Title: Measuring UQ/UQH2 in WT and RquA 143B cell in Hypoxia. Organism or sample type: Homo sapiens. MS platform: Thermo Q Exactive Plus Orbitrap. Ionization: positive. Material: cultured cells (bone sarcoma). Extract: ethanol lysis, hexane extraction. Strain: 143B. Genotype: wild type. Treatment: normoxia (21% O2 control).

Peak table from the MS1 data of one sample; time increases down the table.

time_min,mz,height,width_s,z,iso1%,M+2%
4.51,719.543,2.2e5,6,-,-,-
4.51,645.349,1.6e5,1,1,47,-
4.51,714.646,1.5e5,2,-,-,-
4.51,697.578,1.3e5,2,-,-,-
4.51,743.580,1.0e5,2,-,-,-
4.51,620.529,9.3e4,2,-,-,-
4.51,657.592,8.0e4,1,-,-,-
4.51,894.692,7.8e4,2,-,-,-
4.51,921.725,6.2e4,1,-,-,-
4.51,670.407,5.5e4,1,-,-,-
4.51,675.553,1.4e5,1,-,-,-
4.51,619.430,4.4e4,1,-,-,-
4.51,690.538,2.3e5,1,-,-,-
4.51,644.501,1.4e5,2,-,-,-
4.51,818.672,1.4e5,1,-,-,-
4.51,654.558,1.0e5,2,-,-,-
4.51,746.419,5.9e4,2,-,-,-
4.51,827.676,4.7e4,1,-,-,-
4.51,855.568,4.7e4,2,-,-,-
4.51,608.513,2.4e5,3,1,50,-
4.51,684.594,1.8e5,1,-,-,-
4.51,641.490,1.2e5,1,-,-,-
4.51,726.469,1.2e5,4,-,-,-
4.51,656.584,1.1e5,2,-,-,-
4.51,649.448,9.3e4,2,-,-,-
4.51,896.720,8.3e4,2,-,-,-
4.51,710.595,7.5e4,0,-,-,-
4.51,698.574,7.1e4,2,-,-,-
4.51,602.498,6.6e4,1,-,-,-
4.51,654.459,5.2e4,0,-,-,-
4.51,709.527,2.7e5,2,-,-,-
4.51,656.476,2.2e5,1,-,-,-
4.51,635.543,2.0e5,2,-,-,-
4.51,695.564,1.9e5,2,1,35,-
4.51,830.568,1.9e5,3,-,-,-
4.51,601.472,1.9e5,1,-,-,-
4.51,625.410,1.8e5,1,-,-,-
4.51,773.523,1.7e5,2,-,-,-
4.51,897.727,1.5e5,3,1,67,-
4.51,831.584,1.4e5,1,-,-,-
4.51,622.526,1.3e5,2,-,-,-
4.51,893.705,1.1e5,1,-,-,-
4.51,772.526,1.0e5,2,-,-,-
4.51,670.541,1.0e5,3,-,-,-
4.51,672.619,8.7e4,2,1,67,-
4.51,602.491,8.6e4,2,-,-,-
4.51,816.679,7.3e4,1,-,-,-
4.51,899.752,7.3e4,1,-,-,-
4.51,620.610,6.1e4,2,-,-,-
4.51,626.399,6.1e4,1,-,-,-
4.51,900.640,5.0e4,1,-,-,-
4.52,616.566,1.5e5,2,-,-,-
4.52,620.518,1.2e5,1,-,-,-
4.52,673.498,1.2e5,1,-,-,-
4.52,651.538,8.1e4,3,-,-,-
4.52,636.627,7.2e4,3,1,54,-
4.52,893.687,6.9e4,1,-,-,-
4.52,867.667,4.8e4,1,-,-,-
4.52,872.711,4.7e4,1,-,-,-
4.52,640.496,1.6e5,2,-,-,-
4.52,789.522,6.8e4,2,-,-,-
4.52,774.542,8.2e4,2,-,-,-
4.52,645.514,7.9e4,1,-,-,-
4.52,619.613,7.8e4,3,-,-,-
4.52,641.477,7.4e4,1,-,-,-
4.52,670.639,5.6e4,1,-,-,-
4.52,650.452,4.9e4,2,-,-,-
4.52,612.508,4.9e4,1,-,-,-
4.52,814.540,2.4e5,6,-,-,-
4.52,679.559,1.7e5,2,-,-,-
4.52,738.527,1.5e5,2,-,-,-
4.52,674.610,1.0e5,1,-,-,-
4.52,616.556,1.0e5,2,-,-,-
4.52,654.570,8.3e4,0,-,-,-
4.52,657.483,8.0e4,2,-,-,-
4.52,923.714,5.7e4,1,-,-,-
4.52,674.509,5.6e4,2,-,-,-
4.52,969.698,5.1e4,1,-,-,-
4.53,609.593,1.7e5,0,-,-,-
4.53,816.686,6.7e4,2,-,-,-
4.53,683.497,1.8e5,2,-,-,-
4.53,678.502,1.6e5,1,-,-,-
4.53,771.524,1.2e5,2,-,-,-
4.53,895.723,7.7e4,2,-,-,-
4.53,671.556,4.3e4,1,-,-,-
4.53,831.555,7.7e4,4,-,-,-
4.53,828.547,6.6e4,5,-,-,-
4.53,726.562,6.0e4,2,-,-,-
4.53,656.466,2.4e5,1,-,-,-
4.53,610.592,2.3e5,3,-,-,-
4.53,609.583,2.0e5,2,-,-,-
4.53,643.535,2.0e5,2,-,-,-
4.53,815.534,1.3e5,2,1,64,-
4.53,611.605,1.3e5,3,-,-,-
4.53,838.637,1.2e5,1,-,-,-
4.53,620.507,7.6e4,1,-,-,-
4.53,935.498,4.7e4,1,-,-,-
4.54,933.513,1.3e5,2,1,77,-
4.54,623.380,9.0e4,2,-,-,-
4.54,696.464,7.6e4,2,1,58,-
4.54,626.450,6.5e4,2,-,-,-
4.54,973.745,5.6e4,4,-,-,-
4.54,877.673,4.5e4,1,-,-,-
4.54,949.480,4.6e4,1,1,73,56
4.54,625.437,1.4e5,1,-,-,-
4.54,790.674,1.2e5,1,-,-,-
4.54,656.480,1.1e5,1,-,-,-
4.54,724.515,9.2e4,1,-,-,-
4.54,621.403,6.5e4,3,1,35,-
4.54,699.394,6.9e4,1,1,48,-
4.54,745.511,5.5e4,1,-,-,-
4.54,749.528,4.5e4,1,-,-,-
4.55,764.655,2.0e5,2,-,-,-
4.55,619.601,1.6e5,3,-,-,-
4.55,609.505,2.1e5,2,1,30,-
4.55,601.585,1.6e5,3,1,55,-
4.55,770.607,1.4e5,1,-,-,-
4.55,637.539,8.9e4,3,-,-,-
4.55,983.707,7.0e4,2,-,-,-
4.55,678.471,7.0e4,1,-,-,-
4.55,684.408,6.9e4,1,-,-,-
4.55,977.772,5.3e4,3,-,-,-
4.55,618.317,4.6e4,1,1,42,-
4.55,631.635,1.7e5,1,-,-,-
4.55,790.694,1.5e5,1,-,-,-
4.55,744.510,1.1e5,2,-,-,-
4.55,961.794,8.6e4,3,1,55,-
4.55,672.617,6.1e4,1,-,-,-
4.55,725.566,1.3e5,2,-,-,-
4.55,845.652,1.2e5,3,-,-,-
4.55,649.549,6.1e4,1,-,-,-
4.55,608.594,4.4e4,1,-,-,-
4.56,721.549,1.5e5,2,-,-,-
4.56,683.545,6.8e4,2,-,-,-
4.56,960.767,6.3e4,3,-,-,-
4.56,684.571,5.3e4,2,-,-,-
4.56,791.689,4.3e4,2,-,-,-
4.56,627.591,2.3e5,2,-,-,-
4.56,700.582,5.0e4,3,-,-,-
4.56,866.677,4.2e4,1,-,-,-
4.56,682.558,1.7e5,1,-,-,-
4.56,606.451,1.5e5,0,-,-,-
4.56,771.530,8.8e4,1,-,-,-
4.56,800.548,5.9e4,2,-,-,-
4.57,668.558,1.1e5,2,-,-,-
4.57,663.589,9.0e4,2,-,-,-
4.57,676.553,5.0e4,3,-,-,-
4.57,662.595,2.5e5,2,-,-,-
4.57,785.574,1.6e5,2,-,-,-
4.57,786.702,1.3e5,1,-,-,-
4.57,660.585,9.9e4,2,-,-,-
4.57,723.556,6.7e4,3,-,-,-
4.57,635.521,1.7e5,3,-,-,-
4.57,785.681,1.4e5,2,-,-,-
4.57,824.683,1.3e5,3,-,-,-
4.57,682.544,1.2e5,1,-,-,-
4.57,631.621,1.2e5,1,-,-,-
4.57,672.604,1.0e5,1,1,47,26
4.57,825.714,7.2e4,2,-,-,-
4.57,742.578,6.6e4,4,-,-,-
4.57,675.547,7.0e4,2,-,-,-
4.57,817.589,4.4e4,1,-,-,-
4.58,652.608,1.7e5,1,-,-,-
4.58,620.605,1.7e5,3,1,48,-
4.58,702.551,1.2e5,3,-,-,-
4.58,644.447,1.0e5,2,-,-,-
4.58,745.575,8.0e4,2,-,-,-
4.58,816.572,6.3e4,2,-,-,-
4.58,800.557,5.6e4,1,-,-,-
4.58,608.589,4.7e4,1,-,-,-
4.58,869.668,4.5e4,2,-,-,-
4.58,921.719,4.3e4,1,-,-,-
4.58,645.438,4.2e4,1,-,-,-
4.58,784.681,2.2e5,2,-,-,-
4.58,665.486,2.1e5,1,-,-,-
4.58,627.543,2.0e5,2,1,37,-
4.58,735.554,1.8e5,4,-,-,-
4.58,670.620,1.7e5,2,1,51,-
4.58,738.510,1.4e5,2,-,-,-
4.58,609.506,1.1e5,1,-,-,-
4.58,633.479,9.8e4,3,-,-,-
4.58,682.641,9.1e4,1,1,37,-
4.58,879.688,8.0e4,4,-,-,-
4.58,678.498,7.5e4,3,-,-,-
4.58,649.632,6.4e4,2,-,-,-
4.58,653.628,5.9e4,1,-,-,-
4.58,726.577,4.6e4,2,-,-,-
4.58,622.504,2.4e5,2,-,-,-
4.58,770.562,2.1e5,1,-,-,-
4.58,790.558,1.6e5,7,-,-,-
4.58,744.553,1.5e5,3,-,-,-
4.58,624.604,1.0e5,1,1,49,-
4.58,751.556,8.6e4,1,-,-,-
4.58,616.598,5.8e4,1,-,-,-
4.58,774.595,4.5e4,2,-,-,-
4.58,693.555,2.2e5,2,1,42,19
4.58,658.653,2.1e5,2,1,49,-
4.58,748.565,7.7e4,4,-,-,-
4.58,724.521,5.3e4,1,-,-,-
4.58,864.680,5.2e4,2,-,-,-
4.59,720.637,1.2e5,1,1,41,-
4.59,723.530,6.0e4,2,-,-,-
4.59,841.737,4.8e4,1,-,-,-
4.59,800.547,4.3e4,1,-,-,-
4.59,725.591,1.5e5,1,1,43,13
4.59,619.520,1.3e5,1,-,-,-
4.59,611.532,1.3e5,1,-,-,-
4.59,798.550,9.9e4,3,-,-,-
4.59,607.456,7.0e4,1,-,-,-
4.59,640.641,5.5e4,2,-,-,-
4.59,629.612,4.8e4,2,-,-,-
4.59,887.660,4.7e4,2,-,-,-
4.59,977.752,4.5e4,2,1,57,-
4.59,917.755,4.2e4,1,-,-,-
4.59,916.763,6.2e4,2,-,-,-
4.59,921.703,6.0e4,1,-,-,-
4.59,636.553,2.0e5,2,1,45,-
4.59,792.557,7.9e4,2,-,-,-
4.60,645.551,7.5e4,1,-,-,-
4.61,679.441,1.8e5,2,-,-,-
4.61,628.613,1.2e5,2,-,-,-
4.61,610.612,1.2e5,1,-,-,-
4.61,602.571,1.1e5,2,-,-,-
4.61,662.578,1.1e5,2,-,-,-
4.61,684.495,9.9e4,1,-,-,-
4.61,825.583,6.2e4,1,-,-,-
4.61,659.497,4.5e4,1,-,-,-
4.61,914.720,4.5e4,2,-,-,-
4.61,779.684,4.2e4,1,-,-,-
4.61,677.569,1.7e5,2,-,-,-
4.61,668.524,1.3e5,1,-,-,-
4.61,652.651,5.3e4,1,-,-,-
4.61,945.199,2.1e5,2,-,-,-
4.61,601.568,1.6e5,2,-,-,-
4.61,654.576,1.3e5,3,-,-,-
4.61,835.007,8.1e4,3,-,-,-
4.61,834.942,6.6e4,1,-,-,-
4.61,890.226,5.0e4,1,1,78,-
4.61,617.637,4.3e4,2,-,-,-
4.61,806.652,2.5e5,1,-,-,-
4.61,631.632,1.6e5,4,-,-,-
4.61,778.682,9.2e4,2,-,-,-
4.61,624.512,8.0e4,2,-,-,-
4.61,696.467,6.2e4,2,-,-,-
4.61,607.580,6.1e4,1,-,-,-
4.61,717.408,5.0e4,2,-,-,-
4.62,770.521,2.5e5,2,-,-,-
4.62,792.670,2.2e5,1,-,-,-
4.62,946.200,2.1e5,1,1,88,46
4.62,930.232,1.8e5,1,1,88,60
4.62,902.660,1.6e5,2,1,54,-
4.62,693.546,1.6e5,2,1,46,-
4.62,604.610,1.6e5,2,1,35,-
4.62,744.508,1.5e5,1,1,36,-
4.62,823.616,1.4e5,3,-,-,-
4.62,918.635,1.4e5,1,1,70,-
4.62,611.562,1.4e5,2,-,-,-
4.62,620.605,1.2e5,2,-,-,-
4.62,854.676,1.1e5,1,-,-,-
4.62,795.562,1.1e5,4,-,-,-
4.62,689.503,9.7e4,2,-,-,-
4.62,834.346,9.0e4,1,-,-,-
4.62,600.599,8.7e4,1,-,-,-
4.62,825.596,7.0e4,1,1,71,-
4.62,872.719,6.7e4,2,1,74,-
4.62,608.580,6.6e4,3,-,-,-
4.62,639.493,5.6e4,2,-,-,-
4.62,799.684,5.2e4,2,-,-,-
4.62,772.526,5.2e4,3,-,-,-
4.62,819.576,4.9e4,1,-,-,-
4.62,671.559,4.6e4,2,-,-,-
4.62,655.575,9.6e4,5,-,-,-
4.62,813.014,4.4e4,2,-,-,-
4.62,889.234,4.2e4,1,-,-,-
4.62,700.235,6.6e4,2,-,-,-
4.62,801.566,4.3e4,3,-,-,-
4.62,606.584,1.2e5,3,-,-,-
4.62,626.479,6.4e4,2,-,-,-
4.62,933.763,5.3e4,1,-,-,-
4.63,676.605,2.1e5,2,-,-,-
4.63,616.628,1.1e5,4,-,-,-
4.63,645.589,1.0e5,2,-,-,-
4.63,642.655,5.7e4,4,-,-,-
4.63,696.476,5.1e4,1,-,-,-
4.63,724.508,1.5e5,5,-,-,-
4.63,744.571,1.1e5,1,-,-,-
4.63,625.477,1.1e5,1,-,-,-
4.63,650.541,8.5e4,2,-,-,-
4.63,766.545,2.3e5,2,-,-,-
4.63,667.467,1.4e5,0,-,-,-
4.63,735.545,1.0e5,1,-,-,-
4.63,640.635,6.4e4,2,-,-,-
4.63,741.562,6.4e4,1,-,-,-
4.63,629.547,1.9e5,2,-,-,-
4.63,768.555,1.4e5,1,-,-,-
4.63,628.601,7.4e4,1,-,-,-
4.63,830.568,6.7e4,1,1,77,-
4.63,648.437,5.3e4,1,-,-,-
4.64,702.618,1.2e5,2,-,-,-
4.64,797.703,7.2e4,2,-,-,-
4.64,918.644,6.8e4,1,-,-,-
4.64,749.540,6.0e4,2,-,-,-
4.64,932.754,7.7e4,1,-,-,-
4.64,658.640,7.4e4,1,-,-,-
4.64,748.557,7.3e4,3,-,-,-
4.64,723.523,1.2e5,2,-,-,-
4.65,774.580,2.3e5,3,-,-,-
4.65,690.532,8.5e4,2,-,-,-
4.65,711.524,2.1e5,8,-,-,-
4.65,664.019,7.8e4,1,-,-,-
4.65,806.402,1.6e5,2,-,-,-
4.65,691.921,9.1e4,1,-,-,-
4.65,658.651,8.7e4,1,-,-,-
4.65,712.425,6.9e4,1,-,-,-
4.65,748.550,8.7e4,1,-,-,-
4.65,841.717,6.8e4,1,-,-,-
4.65,633.412,6.5e4,3,-,-,-
4.65,606.383,6.1e4,1,-,-,-
4.65,773.590,2.7e5,2,-,-,-
4.65,770.539,2.1e5,1,-,-,-
4.65,833.588,1.5e5,1,-,-,-
4.65,680.239,1.0e5,3,-,-,-
4.65,648.430,1.0e5,2,1,66,-
4.65,662.957,7.6e4,2,-,-,-
4.65,753.421,2.2e5,1,1,38,-
4.65,685.190,2.1e5,2,-,-,-
4.65,732.931,2.1e5,1,-,-,-
4.65,685.681,1.8e5,2,1,49,-
4.65,776.554,1.8e5,7,-,-,-
4.65,832.566,1.4e5,2,-,-,-
4.65,769.395,1.4e5,1,-,-,-
4.65,775.567,1.3e5,1,-,-,-
4.65,807.404,1.3e5,3,1,76,-
4.65,893.694,1.3e5,2,-,-,-
4.65,600.602,1.3e5,1,-,-,-
4.65,789.899,1.2e5,2,-,-,-
4.65,733.452,1.2e5,1,-,-,-
4.65,663.956,1.2e5,1,-,-,-
4.65,725.535,1.1e5,1,-,-,-
4.65,863.704,9.7e4,3,-,-,-
4.65,798.690,8.4e4,3,-,-,-
4.65,760.864,6.6e4,6,-,-,-
4.65,608.496,5.2e4,1,-,-,-
4.66,670.412,1.2e5,3,1,52,-
4.66,818.567,1.2e5,2,-,-,-
4.66,631.624,1.2e5,2,-,-,-
4.66,664.089,8.3e4,2,-,-,-
4.66,712.927,7.5e4,1,-,-,-
4.66,786.509,7.3e4,1,-,-,-
4.66,918.643,5.4e4,2,-,-,-
4.66,647.433,7.8e4,1,-,-,-
4.66,618.629,5.2e4,1,-,-,-
4.66,733.940,9.7e4,1,-,-,-
4.66,716.555,1.1e5,4,-,-,-
4.66,616.622,1.0e5,1,-,-,-
4.66,892.690,1.0e5,5,-,-,-
4.66,737.683,5.3e4,2,-,-,-
4.66,609.586,4.7e4,2,-,-,-
4.66,687.566,4.6e4,1,-,-,-
4.66,607.591,4.2e4,2,-,-,-
4.66,766.544,2.5e5,1,-,-,-
4.66,823.643,8.4e4,1,-,-,-
4.67,793.591,2.1e5,3,-,-,-
4.67,678.496,1.1e5,1,-,-,-
4.67,749.539,7.6e4,2,-,-,-
4.67,831.567,7.5e4,1,-,-,-
4.67,926.717,6.9e4,1,-,-,-
4.67,684.495,6.8e4,3,-,-,-
4.67,820.550,6.3e4,1,-,-,-
4.67,841.729,5.4e4,1,-,-,-
4.67,786.495,5.3e4,1,-,-,-
4.67,766.394,5.1e4,2,-,-,-
4.67,732.938,7.7e4,1,-,-,-
4.67,819.577,6.9e4,1,-,-,-
4.67,879.686,6.3e4,3,-,-,-
4.67,924.709,5.0e4,1,-,-,-
4.67,653.548,6.3e4,1,-,-,-
4.67,793.697,5.8e4,1,-,-,-
4.67,828.698,5.1e4,2,-,-,-
4.68,925.713,5.1e4,1,-,-,-
4.68,679.446,4.6e4,1,-,-,-
4.68,704.586,1.7e5,1,-,-,-
4.68,605.610,5.3e4,1,-,-,-
4.68,604.516,1.3e5,1,-,-,-
4.68,771.529,1.1e5,1,-,-,-
4.68,651.637,1.0e5,1,-,-,-
4.68,863.713,8.6e4,1,-,-,-
4.68,892.705,7.6e4,1,-,-,-
4.68,902.645,6.8e4,3,-,-,-
4.68,654.574,5.2e4,1,-,-,-
4.68,897.726,5.1e4,1,-,-,-
4.68,954.722,4.3e4,1,-,-,-
4.69,605.515,2.2e5,2,1,28,-
4.69,637.535,1.9e5,2,-,-,-
4.69,655.576,9.3e4,1,-,-,-
4.69,818.551,8.0e4,1,-,-,-
4.69,893.709,7.8e4,1,-,-,-
4.69,760.199,7.7e4,2,1,65,59
4.69,800.555,6.6e4,2,-,-,-
4.69,743.560,6.2e4,1,-,-,-
